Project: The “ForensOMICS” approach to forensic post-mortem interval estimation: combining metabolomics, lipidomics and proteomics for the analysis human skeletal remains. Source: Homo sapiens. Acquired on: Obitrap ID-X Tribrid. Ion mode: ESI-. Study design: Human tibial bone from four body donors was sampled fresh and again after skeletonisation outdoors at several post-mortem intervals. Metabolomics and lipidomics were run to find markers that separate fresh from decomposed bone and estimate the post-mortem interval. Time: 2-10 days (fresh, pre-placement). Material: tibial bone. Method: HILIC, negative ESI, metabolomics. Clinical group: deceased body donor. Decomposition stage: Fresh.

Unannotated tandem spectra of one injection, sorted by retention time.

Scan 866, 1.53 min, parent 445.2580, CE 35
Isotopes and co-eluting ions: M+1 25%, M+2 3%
strong (>30%): 68.9952 112.9848

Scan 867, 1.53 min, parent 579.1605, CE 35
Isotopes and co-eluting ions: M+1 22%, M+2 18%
strong (>30%): 112.9848
medium (5-30%): 85.9157 171.0720 173.9282 220.8833 223.9982 244.9508 305.8552 428.9989

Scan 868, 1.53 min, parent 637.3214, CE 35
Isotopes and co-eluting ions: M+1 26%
strong (>30%): 112.9849
medium (5-30%): 253.3096 275.8338 316.8472 336.9545 380.0478 535.3981

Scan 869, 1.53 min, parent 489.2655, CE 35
strong (>30%): 68.9952 112.9849

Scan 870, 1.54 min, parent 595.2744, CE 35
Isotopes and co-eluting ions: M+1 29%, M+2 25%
strong (>30%): 112.9849
medium (5-30%): 110.9769 330.3151 387.6809 407.1499

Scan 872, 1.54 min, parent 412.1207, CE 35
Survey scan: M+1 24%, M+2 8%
strong (>30%): 68.9952 112.9849

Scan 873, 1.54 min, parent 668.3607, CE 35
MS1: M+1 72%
strong (>30%): 87.9791 111.0189 112.9848 207.0537 214.9477 232.0195 302.7224 386.0763 542.6333

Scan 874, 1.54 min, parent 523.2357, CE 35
strong (>30%): 74.0342 112.9850 242.1574 277.1617

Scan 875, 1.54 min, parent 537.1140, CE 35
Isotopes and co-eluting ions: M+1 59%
strong (>30%): 112.9848
medium (5-30%): 183.1008 237.2203 330.9019 348.3498 454.8575

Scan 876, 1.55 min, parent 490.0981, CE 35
strong (>30%): 68.9952 112.9848
medium (5-30%): 70.0797 177.8502 179.8992 414.3677 457.9948

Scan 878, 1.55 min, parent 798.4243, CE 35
strong (>30%): 104.8778 112.9851 115.9549 153.0878 156.0204 193.7687 360.7745 395.4348 423.2055
medium (5-30%): 93.0263 97.1351

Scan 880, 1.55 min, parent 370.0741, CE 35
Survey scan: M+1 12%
strong (>30%): 68.9952 112.9848
weak (<5%): 101.9310 143.1491

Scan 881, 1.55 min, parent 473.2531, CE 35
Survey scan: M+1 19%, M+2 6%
strong (>30%): 112.9849
medium (5-30%): 68.9952
weak (<5%): 145.0495 254.0682 268.7225 322.7695

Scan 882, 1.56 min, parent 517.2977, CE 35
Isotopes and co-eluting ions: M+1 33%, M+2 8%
strong (>30%): 112.9849
medium (5-30%): 183.0560 332.3951 365.1788 417.0192
weak (<5%): 102.0187 113.9882 179.9133 388.9279 506.9211

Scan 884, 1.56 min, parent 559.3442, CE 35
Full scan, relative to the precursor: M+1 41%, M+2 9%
strong (>30%): 112.9848
medium (5-30%): 113.9882
weak (<5%): 116.1536 124.0822 140.0672 157.8467 218.7743 353.8170 373.3637 395.0319 529.9349

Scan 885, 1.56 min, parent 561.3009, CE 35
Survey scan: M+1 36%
strong (>30%): 112.9848
medium (5-30%): 82.0965 83.0793 154.8888 269.7950 289.9344 417.9784 461.5623 490.1935 498.2953

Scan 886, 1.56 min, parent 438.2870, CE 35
strong (>30%): 67.0034 104.9466 107.0607 112.9849 393.0417

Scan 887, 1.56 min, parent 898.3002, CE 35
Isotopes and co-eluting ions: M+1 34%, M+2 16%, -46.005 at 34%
strong (>30%): 104.9559 113.0235 114.9604 119.9801 134.1228 163.0600 163.9825 172.9076 179.0543 201.0582 207.1457 209.8920 348.1268 380.1702 444.4213 542.8855 568.9165 829.9257

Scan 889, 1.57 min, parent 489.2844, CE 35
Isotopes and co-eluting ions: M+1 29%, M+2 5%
strong (>30%): 112.9849
medium (5-30%): 68.9952

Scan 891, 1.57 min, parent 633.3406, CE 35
strong (>30%): 87.0080 249.9315 363.2048 430.5154 475.5172

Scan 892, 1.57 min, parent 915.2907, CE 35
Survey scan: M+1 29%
strong (>30%): 104.9439 168.0642 348.1262 544.5936 865.5921 915.2883

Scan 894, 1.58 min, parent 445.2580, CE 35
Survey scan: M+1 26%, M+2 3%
strong (>30%): 68.9951 112.9848
weak (<5%): 173.4068

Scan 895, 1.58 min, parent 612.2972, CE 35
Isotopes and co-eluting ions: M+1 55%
strong (>30%): 112.9848
medium (5-30%): 92.8604 104.9349 201.0145 352.0364

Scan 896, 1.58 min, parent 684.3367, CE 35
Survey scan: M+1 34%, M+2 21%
strong (>30%): 112.9847
medium (5-30%): 84.0432 106.1024 169.8055 181.1153 197.2216 245.1941 359.2433 442.7759 608.9885

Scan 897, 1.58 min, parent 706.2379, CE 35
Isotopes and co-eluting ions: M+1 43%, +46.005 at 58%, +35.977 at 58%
strong (>30%): 192.0075 201.1201 347.7441 596.4572 651.1630

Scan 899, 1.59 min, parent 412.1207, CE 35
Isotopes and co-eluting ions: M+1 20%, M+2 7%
strong (>30%): 68.9952 112.9849

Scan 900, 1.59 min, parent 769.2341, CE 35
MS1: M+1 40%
strong (>30%): 769.2319
medium (5-30%): 104.9109 104.9147 144.8320 150.1079 179.1175 345.1502 360.1017 371.1019 441.4531

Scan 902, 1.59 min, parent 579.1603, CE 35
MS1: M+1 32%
strong (>30%): 112.9848
medium (5-30%): 79.8877 194.0266 304.9864 313.8998 478.2454 480.0934

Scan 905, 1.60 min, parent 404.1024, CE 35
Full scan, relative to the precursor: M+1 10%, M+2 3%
strong (>30%): 76.9417 112.9849 178.2320 215.0891 383.3981

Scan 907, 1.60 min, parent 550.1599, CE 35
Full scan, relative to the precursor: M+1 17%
strong (>30%): 73.0107 99.9410 118.9478 134.1512 204.0436 290.1866 318.9774 386.8613 442.3708 550.1613
